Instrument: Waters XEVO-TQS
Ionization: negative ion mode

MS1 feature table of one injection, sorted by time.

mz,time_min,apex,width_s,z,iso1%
135.923,6.32,3.8e6,33,-,-
395.637,6.32,3.7e6,16,-,-
379.054,6.32,3.7e6,10,-,-
316.499,6.32,2.9e6,27,-,-
126.957,6.32,2.8e6,61,-,-
226.278,6.32,2.1e6,14,-,-
395.765,6.36,4.1e6,16,-,-
227.175,6.36,4.0e6,12,-,-
659.475,6.36,3.8e6,12,-,-
659.347,6.36,3.8e6,12,-,-
227.110,6.36,3.7e6,18,-,-
659.219,6.36,3.6e6,8,-,-
659.283,6.36,3.4e6,14,-,-
659.411,6.36,2.8e6,12,-,-
659.155,6.36,2.7e6,16,-,-
213.151,6.36,2.5e6,53,-,-
351.395,6.36,2.2e6,12,-,-
212.639,6.36,1.8e6,12,-,-
337.180,6.39,8.9e6,10,-,-
61.699,6.39,8.3e6,128,-,-
337.116,6.39,7.7e6,18,-,-
396.278,6.39,5.3e6,18,-,-
395.829,6.39,5.0e6,20,-,-
337.500,6.39,4.6e6,16,-,-
61.443,6.39,4.2e6,112,-,-
658.963,6.39,3.8e6,8,-,-
146.361,6.39,2.8e6,14,-,-
212.831,6.39,1.9e6,43,-,-
336.860,6.42,7.1e6,14,-,-
336.924,6.42,6.9e6,12,-,-
410.043,6.42,6.7e6,20,-,-
336.796,6.42,5.4e6,14,-,-
410.363,6.42,5.0e6,18,-,-
410.491,6.42,3.6e6,20,-,-
136.243,6.42,3.5e6,49,-,-
411.068,6.42,2.7e6,18,-,-
249.458,6.42,2.0e6,29,-,-
223.717,6.42,1.5e6,16,-,-
337.052,6.46,9.1e6,16,-,-
336.988,6.46,8.7e6,14,-,-
337.244,6.46,8.6e6,20,-,-
337.308,6.46,8.3e6,12,-,-
168.646,6.46,7.9e6,53,-,-
337.372,6.46,7.8e6,12,-,-
337.436,6.46,7.8e6,12,-,-
409.979,6.46,7.2e6,20,-,-
409.851,6.46,6.6e6,20,-,-
410.171,6.46,6.6e6,20,-,-
410.107,6.46,6.3e6,20,-,-
409.787,6.46,6.0e6,20,-,-
409.723,6.46,5.9e6,18,-,-
410.427,6.46,5.6e6,18,-,-
410.299,6.46,5.6e6,24,-,-
410.235,6.46,5.2e6,20,-,-
336.732,6.46,4.8e6,10,-,-
183.246,6.46,4.7e6,27,-,-
336.668,6.46,4.6e6,12,-,-
353.443,6.46,3.7e6,24,-,-
327.896,6.49,9.7e6,10,-,-
673.815,6.49,9.3e6,10,-,-
673.943,6.49,8.9e6,10,-,-
328.472,6.49,8.8e6,10,-,-
182.990,6.49,7.7e6,10,-,-
328.536,6.49,7.4e6,8,-,-
393.204,6.49,5.5e6,12,-,-
393.268,6.49,5.4e6,12,-,-
393.140,6.49,5.4e6,14,-,-
393.076,6.49,5.2e6,16,-,-
393.460,6.49,4.2e6,12,-,-
393.396,6.49,4.1e6,14,-,-
328.600,6.49,3.8e6,8,-,-
392.756,6.49,3.7e6,12,-,-
393.525,6.49,3.5e6,12,-,-
392.692,6.49,3.5e6,12,-,-
674.904,6.49,3.3e6,10,-,-
226.342,6.49,2.2e6,31,-,-
327.768,6.53,9.5e6,10,-,-
674.200,6.53,9.3e6,8,-,-
674.456,6.53,9.1e6,12,-,-
674.584,6.53,6.3e6,10,-,-
392.948,6.53,5.7e6,14,-,-
183.054,6.53,5.3e6,14,-,-
392.820,6.53,5.1e6,10,-,-
393.012,6.53,5.1e6,16,-,-
393.332,6.53,4.7e6,14,-,-
352.995,6.53,4.3e6,20,-,-
365.224,6.53,2.5e6,10,-,-
353.507,6.53,2.5e6,20,-,-
168.390,6.53,2.1e6,24,-,-
169.222,6.56,6.6e6,43,-,-
353.187,6.56,6.4e6,12,-,-
353.123,6.56,6.1e6,18,-,-
169.287,6.56,5.6e6,45,-,-
409.659,6.56,4.5e6,20,-,-
353.059,6.56,4.4e6,18,-,-
352.931,6.56,4.3e6,22,-,-
169.351,6.56,3.7e6,47,-,-
352.803,6.56,2.8e6,14,-,-
352.739,6.56,2.4e6,14,-,-
168.710,6.59,8.9e6,47,-,-
168.774,6.59,7.8e6,39,-,-
169.094,6.59,7.7e6,37,-,-
392.884,6.59,6.0e6,12,-,-
409.915,6.59,4.9e6,20,-,-
316.691,6.59,3.4e6,35,-,-
169.415,6.59,2.8e6,41,-,-
212.767,6.59,2.4e6,49,-,-
168.454,6.63,8.8e6,12,-,-
168.902,6.66,8.5e6,47,-,-
168.518,6.66,6.6e6,47,-,-
232.874,6.66,6.2e6,8,-,-
232.489,6.66,4.5e6,12,-,-
247.281,6.66,3.9e6,41,-,-
61.443,6.66,3.6e6,14,-,-
250.034,6.66,3.4e6,27,-,-
169.030,6.70,9.0e6,47,-,-
168.582,6.70,8.3e6,53,-,-
353.379,6.70,4.0e6,20,-,-
341.662,6.73,9.4e6,10,-,-
342.238,6.73,7.1e6,10,-,-
342.367,6.73,7.0e6,12,-,-
367.273,6.73,7.0e6,8,-,-
341.790,6.73,7.0e6,12,-,-
367.337,6.73,6.8e6,6,-,-
341.854,6.73,6.4e6,10,-,-
342.110,6.73,5.8e6,10,-,-
407.226,6.73,4.6e6,12,-,-
234.346,6.73,2.6e6,8,-,-
424.321,6.76,9.4e6,10,-,-
175.434,6.76,8.6e6,29,-,-
424.193,6.76,7.7e6,8,-,-
424.129,6.76,7.5e6,8,-,-
424.257,6.76,7.3e6,8,-,-
424.001,6.76,6.9e6,12,-,-
424.065,6.76,6.9e6,12,-,-
424.385,6.76,6.7e6,10,-,-
423.937,6.76,6.1e6,16,-,-
423.873,6.76,5.4e6,14,-,-
147.322,6.76,5.3e6,33,-,-
469.907,6.76,5.2e6,8,-,-
423.809,6.76,4.6e6,14,-,-
423.745,6.76,4.4e6,14,-,-
424.513,6.76,4.4e6,14,-,-
135.603,6.76,3.3e6,20,-,-
423.681,6.76,3.2e6,16,-,-
424.577,6.76,3.1e6,16,-,-
135.539,6.76,3.1e6,14,-,-
175.946,6.76,2.7e6,24,-,-
146.425,6.80,9.3e6,35,-,-
434.437,6.80,4.7e6,10,-,-
135.923,6.80,4.4e6,22,-,-
434.565,6.80,4.4e6,16,-,-
175.818,6.80,4.2e6,12,-,-
176.843,6.80,4.1e6,24,-,-
435.013,6.80,4.1e6,14,-,-
135.667,6.80,4.0e6,90,-,-
435.141,6.80,3.7e6,22,-,-
434.629,6.80,3.6e6,22,-,-
158.977,6.80,3.6e6,22,-,-
158.848,6.80,3.0e6,10,-,-
176.202,6.80,2.8e6,27,-,-
158.528,6.80,2.3e6,12,-,-
176.779,6.83,4.7e6,33,-,-
434.757,6.83,4.5e6,16,-,-
305.358,6.83,4.5e6,22,-,-
176.715,6.83,4.4e6,45,-,-
135.731,6.83,4.3e6,77,-,-
435.077,6.83,3.9e6,18,-,-
176.971,6.83,3.7e6,67,-,-
176.651,6.83,3.6e6,55,-,-
177.099,6.83,3.4e6,35,-,-
161.474,6.83,3.2e6,22,-,-
305.422,6.83,3.1e6,14,-,-
161.986,6.83,3.0e6,31,-,-
176.010,6.83,2.8e6,37,-,-
176.267,6.83,2.6e6,31,-,-
305.294,6.87,9.2e6,18,-,-
434.693,6.87,5.1e6,12,-,-
304.333,6.87,3.7e6,18,-,-
175.882,6.87,3.6e6,29,-,-
176.074,6.87,3.5e6,20,-,-
118.888,6.87,3.1e6,12,-,-
248.241,6.87,3.0e6,51,-,-
146.361,6.87,2.8e6,16,-,-
147.258,6.90,7.0e6,35,-,-
226.278,6.90,4.4e6,98,-,-
158.656,6.90,3.9e6,16,-,-
246.064,6.90,3.2e6,14,-,-
175.690,6.90,2.6e6,20,-,-
137.139,6.93,9.3e6,102,-,-
136.307,6.93,6.5e6,104,-,-
176.907,6.93,3.7e6,43,-,-
176.587,6.93,3.5e6,55,-,-
161.794,6.93,3.3e6,51,-,-
161.730,6.93,3.0e6,20,-,-
454.925,6.93,2.0e6,24,-,-
353.251,6.97,7.2e6,8,-,-
353.315,6.97,7.2e6,18,-,-
236.908,6.97,5.9e6,18,-,-
353.059,6.97,5.8e6,6,-,-
